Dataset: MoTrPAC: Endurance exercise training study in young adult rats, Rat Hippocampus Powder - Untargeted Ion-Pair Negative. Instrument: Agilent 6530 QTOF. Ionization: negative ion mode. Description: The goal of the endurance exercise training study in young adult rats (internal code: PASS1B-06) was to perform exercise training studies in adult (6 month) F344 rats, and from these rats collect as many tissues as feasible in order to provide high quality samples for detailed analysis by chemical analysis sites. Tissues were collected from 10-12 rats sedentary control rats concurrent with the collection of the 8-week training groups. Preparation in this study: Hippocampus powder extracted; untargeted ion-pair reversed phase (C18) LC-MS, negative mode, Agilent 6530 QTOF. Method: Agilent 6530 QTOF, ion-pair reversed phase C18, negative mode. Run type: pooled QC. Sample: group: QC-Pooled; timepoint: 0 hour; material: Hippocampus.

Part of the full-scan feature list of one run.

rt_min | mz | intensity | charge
17.02 | 611.278 | 1.8e3 | -
17.02 | 620.202 | 1.7e3 | -
17.02 | 431.227 | 1.7e3 | 1
17.02 | 635.413 | 1.7e3 | -
17.02 | 977.774 | 1.5e3 | -
17.02 | 759.476 | 1.4e3 | 1
17.02 | 538.198 | 1.4e3 | -
17.03 | 932.577 | 1.2e3 | -
17.05 | 428.252 | 3.0e3 | 1
17.05 | 830.519 | 1.6e3 | -
17.05 | 1042.848 | 1.4e3 | -
17.05 | 636.422 | 1.3e3 | -
17.05 | 931.532 | 1.3e3 | -
17.05 | 731.532 | 1.2e3 | -
17.07 | 835.526 | 1.5e3 | -
17.07 | 1069.599 | 1.5e3 | 2
17.07 | 530.275 | 1.3e3 | -
17.07 | 513.228 | 1.2e3 | -
17.07 | 511.257 | 1.0e3 | -
17.07 | 852.520 | 1.0e3 | -
17.08 | 947.970 | 2.4e3 | 2
17.08 | 312.171 | 1.2e3 | -
17.08 | 735.508 | 1.0e3 | -
17.08 | 901.593 | 1.0e3 | -
17.10 | 958.964 | 2.4e3 | 2
17.10 | 961.542 | 1.3e3 | -
17.12 | 394.258 | 3.6e3 | 1
17.12 | 794.582 | 2.7e3 | -
17.12 | 937.478 | 2.4e3 | 2
17.12 | 593.552 | 2.4e3 | 1
17.12 | 957.474 | 1.9e3 | 2
17.12 | 476.261 | 1.5e3 | -
17.12 | 572.313 | 1.4e3 | -
17.12 | 810.500 | 1.2e3 | -
17.12 | 781.573 | 1.2e3 | -
17.13 | 391.284 | 3.8e3 | -
17.13 | 615.535 | 3.7e3 | 1
17.13 | 564.346 | 2.7e3 | 1
17.13 | 473.287 | 1.8e3 | -
17.15 | 1105.038 | 4.3e3 | 2
17.15 | 1138.015 | 3.9e3 | 2
17.15 | 977.913 | 3.2e3 | 1
17.15 | 1096.529 | 2.8e3 | -
17.15 | 928.528 | 1.6e3 | -
17.15 | 882.518 | 1.3e3 | -
17.15 | 447.330 | 1.2e3 | -
17.15 | 915.534 | 1.1e3 | -
17.17 | 1158.999 | 4.8e3 | 2
17.17 | 841.572 | 2.5e3 | -
17.17 | 959.619 | 1.6e3 | -
17.17 | 1115.017 | 1.4e3 | 2
17.17 | 834.585 | 1.1e3 | -
17.17 | 1158.508 | 1.1e3 | -
17.18 | 1180.001 | 1.6e3 | 2
17.18 | 825.602 | 1.5e3 | -
17.18 | 898.620 | 1.0e3 | -
17.20 | 446.331 | 4.2e3 | -
17.20 | 1137.514 | 2.9e3 | -
17.20 | 743.643 | 1.8e3 | -
17.22 | 1181.003 | 1.5e3 | -
17.23 | 409.311 | 2.4e3 | 1
17.23 | 785.592 | 1.0e3 | -
17.25 | 838.553 | 1.3e3 | -
17.25 | 854.575 | 1.2e3 | -
17.25 | 904.569 | 1.0e3 | -
17.27 | 853.555 | 1.4e3 | -
17.28 | 472.347 | 4.7e3 | 1
17.28 | 387.026 | 1.5e3 | -
17.28 | 860.559 | 1.4e3 | -
17.28 | 931.537 | 1.1e3 | -
17.30 | 327.196 | 2.5e3 | -
17.30 | 954.652 | 2.2e3 | -
17.30 | 897.633 | 1.7e3 | -
17.30 | 861.571 | 1.6e3 | -
17.30 | 858.558 | 1.3e3 | -
17.30 | 910.645 | 1.2e3 | -
17.30 | 763.594 | 1.1e3 | -
17.32 | 1076.529 | 3.3e3 | 1
17.32 | 838.573 | 1.4e3 | -
17.32 | 1087.527 | 1.4e3 | -
17.32 | 786.601 | 1.1e3 | -
17.33 | 59.015 | 4.7e3 | -
17.33 | 748.608 | 1.1e3 | -
17.33 | 925.563 | 1.0e3 | -
17.35 | 892.616 | 1.2e3 | -
17.35 | 1097.032 | 1.2e3 | 2
17.35 | 763.566 | 1.2e3 | -
17.35 | 1019.489 | 1.2e3 | -
17.35 | 903.580 | 1.1e3 | -
17.35 | 808.478 | 1.1e3 | -
17.37 | 842.575 | 1.8e3 | -
17.37 | 834.649 | 1.3e3 | -
17.37 | 1087.024 | 1.2e3 | -
17.38 | 839.489 | 3.7e3 | -
17.38 | 427.323 | 2.4e3 | -
17.38 | 1016.602 | 1.4e3 | -
17.38 | 633.037 | 1.1e3 | -
17.38 | 817.512 | 1.0e3 | -
17.38 | 738.512 | 1.0e3 | -
17.40 | 745.609 | 1.9e3 | -
17.40 | 725.625 | 1.7e3 | -
17.42 | 859.551 | 1.8e3 | -
17.42 | 783.552 | 1.7e3 | -
17.42 | 832.559 | 1.5e3 | -
17.42 | 857.553 | 1.3e3 | -
17.42 | 708.550 | 1.2e3 | -
17.43 | 768.526 | 2.1e3 | -
17.43 | 762.535 | 2.1e3 | -
17.43 | 881.520 | 1.5e3 | -
17.43 | 712.620 | 1.2e3 | -
17.43 | 841.494 | 1.2e3 | -
17.43 | 760.577 | 1.2e3 | -
17.45 | 887.578 | 2.3e3 | -
17.47 | 742.650 | 2.5e3 | -
